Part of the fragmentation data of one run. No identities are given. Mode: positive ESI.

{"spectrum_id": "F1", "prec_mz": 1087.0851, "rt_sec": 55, "peaks": [
  {"mz": 120.085, "intensity": 52},
  {"mz": 166.084, "intensity": 140},
  {"mz": 292.132, "intensity": 58},
  {"mz": 348.109, "intensity": 49},
  {"mz": 618.675, "intensity": 54},
  {"mz": 633.243, "intensity": 52},
  {"mz": 718.164, "intensity": 54},
  {"mz": 922.014, "intensity": 1000},
  {"mz": 923.012, "intensity": 177},
  {"mz": 924.015, "intensity": 74}
]}

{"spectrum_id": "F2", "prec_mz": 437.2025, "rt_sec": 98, "peaks": [
  {"mz": 147.079, "intensity": 258},
  {"mz": 169.133, "intensity": 118},
  {"mz": 195.078, "intensity": 70},
  {"mz": 203.100, "intensity": 139},
  {"mz": 209.105, "intensity": 67},
  {"mz": 223.074, "intensity": 69},
  {"mz": 227.096, "intensity": 131},
  {"mz": 244.128, "intensity": 1000},
  {"mz": 272.156, "intensity": 85},
  {"mz": 285.117, "intensity": 71}
]}

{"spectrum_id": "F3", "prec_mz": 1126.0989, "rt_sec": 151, "peaks": [
  {"mz": 176.105, "intensity": 103},
  {"mz": 188.071, "intensity": 513},
  {"mz": 205.097, "intensity": 1000},
  {"mz": 206.099, "intensity": 161},
  {"mz": 227.080, "intensity": 167},
  {"mz": 367.159, "intensity": 108},
  {"mz": 490.575, "intensity": 110},
  {"mz": 708.792, "intensity": 113},
  {"mz": 922.015, "intensity": 283},
  {"mz": 923.017, "intensity": 131}
]}

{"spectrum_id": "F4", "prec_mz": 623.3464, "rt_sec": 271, "peaks": [
  {"mz": 171.148, "intensity": 187},
  {"mz": 199.144, "intensity": 1000},
  {"mz": 200.144, "intensity": 226},
  {"mz": 227.103, "intensity": 184},
  {"mz": 230.115, "intensity": 174},
  {"mz": 344.178, "intensity": 281},
  {"mz": 474.742, "intensity": 511},
  {"mz": 475.249, "intensity": 371},
  {"mz": 524.272, "intensity": 162},
  {"mz": 583.333, "intensity": 169}
]}

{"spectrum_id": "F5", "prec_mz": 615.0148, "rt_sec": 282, "peaks": [
  {"mz": 116.067, "intensity": 1000},
  {"mz": 120.077, "intensity": 236},
  {"mz": 227.094, "intensity": 199},
  {"mz": 344.171, "intensity": 234},
  {"mz": 424.732, "intensity": 218},
  {"mz": 455.264, "intensity": 423},
  {"mz": 474.265, "intensity": 236},
  {"mz": 486.262, "intensity": 205},
  {"mz": 583.314, "intensity": 552},
  {"mz": 584.312, "intensity": 303}
]}

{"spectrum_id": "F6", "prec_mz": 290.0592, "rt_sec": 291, "peaks": [
  {"mz": 110.068, "intensity": 234},
  {"mz": 179.059, "intensity": 492},
  {"mz": 207.052, "intensity": 1000},
  {"mz": 219.021, "intensity": 269},
  {"mz": 225.061, "intensity": 265},
  {"mz": 226.060, "intensity": 228},
  {"mz": 237.029, "intensity": 245},
  {"mz": 253.041, "intensity": 334},
  {"mz": 273.052, "intensity": 445},
  {"mz": 287.023, "intensity": 271}
]}

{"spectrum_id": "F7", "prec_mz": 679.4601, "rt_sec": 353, "peaks": [
  {"mz": 181.132, "intensity": 157},
  {"mz": 303.954, "intensity": 160},
  {"mz": 327.921, "intensity": 148},
  {"mz": 345.971, "intensity": 167},
  {"mz": 379.066, "intensity": 143},
  {"mz": 398.951, "intensity": 136},
  {"mz": 399.046, "intensity": 141},
  {"mz": 495.276, "intensity": 141},
  {"mz": 597.067, "intensity": 148},
  {"mz": 679.460, "intensity": 1000}
]}

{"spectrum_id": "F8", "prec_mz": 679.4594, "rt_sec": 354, "peaks": [
  {"mz": 113.006, "intensity": 112},
  {"mz": 154.038, "intensity": 127},
  {"mz": 244.131, "intensity": 110},
  {"mz": 259.133, "intensity": 126},
  {"mz": 363.443, "intensity": 112},
  {"mz": 416.085, "intensity": 127},
  {"mz": 453.287, "intensity": 117},
  {"mz": 544.983, "intensity": 105},
  {"mz": 604.859, "intensity": 103},
  {"mz": 679.458, "intensity": 1000}
]}

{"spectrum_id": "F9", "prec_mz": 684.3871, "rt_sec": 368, "peaks": [
  {"mz": 47.016, "intensity": 39},
  {"mz": 149.126, "intensity": 36},
  {"mz": 258.078, "intensity": 36},
  {"mz": 270.185, "intensity": 1000},
  {"mz": 270.230, "intensity": 59},
  {"mz": 271.189, "intensity": 236},
  {"mz": 272.193, "intensity": 60},
  {"mz": 344.881, "intensity": 41},
  {"mz": 437.196, "intensity": 106},
  {"mz": 438.204, "intensity": 40}
]}

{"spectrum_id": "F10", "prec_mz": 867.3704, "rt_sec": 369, "peaks": [
  {"mz": 290.334, "intensity": 18},
  {"mz": 362.659, "intensity": 18},
  {"mz": 419.271, "intensity": 18},
  {"mz": 438.202, "intensity": 27},
  {"mz": 452.909, "intensity": 18},
  {"mz": 453.166, "intensity": 1000},
  {"mz": 454.171, "intensity": 223},
  {"mz": 455.167, "intensity": 140},
  {"mz": 456.170, "intensity": 30},
  {"mz": 639.873, "intensity": 20}
]}

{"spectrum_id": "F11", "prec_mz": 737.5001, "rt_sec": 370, "peaks": [
  {"mz": 205.017, "intensity": 180},
  {"mz": 213.137, "intensity": 146},
  {"mz": 333.168, "intensity": 152},
  {"mz": 349.091, "intensity": 139},
  {"mz": 437.187, "intensity": 199},
  {"mz": 441.113, "intensity": 152},
  {"mz": 505.248, "intensity": 164},
  {"mz": 581.437, "intensity": 139},
  {"mz": 641.020, "intensity": 155},
  {"mz": 737.493, "intensity": 1000}
]}

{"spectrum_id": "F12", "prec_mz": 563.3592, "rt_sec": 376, "peaks": [
  {"mz": 135.108, "intensity": 76},
  {"mz": 222.033, "intensity": 77},
  {"mz": 292.169, "intensity": 493},
  {"mz": 293.164, "intensity": 89},
  {"mz": 294.183, "intensity": 1000},
  {"mz": 295.184, "intensity": 91},
  {"mz": 310.181, "intensity": 94},
  {"mz": 347.990, "intensity": 74},
  {"mz": 351.913, "intensity": 106},
  {"mz": 394.837, "intensity": 74}
]}

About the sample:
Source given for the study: Homo sapiens
Mass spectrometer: maXis
Preparation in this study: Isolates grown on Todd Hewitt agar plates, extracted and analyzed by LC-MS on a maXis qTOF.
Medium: Todd Hewitt agar
Material: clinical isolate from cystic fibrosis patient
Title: CF Strains Todd Hewitt Agar
Keywords: Cystic fibrosis, bacterial isolates
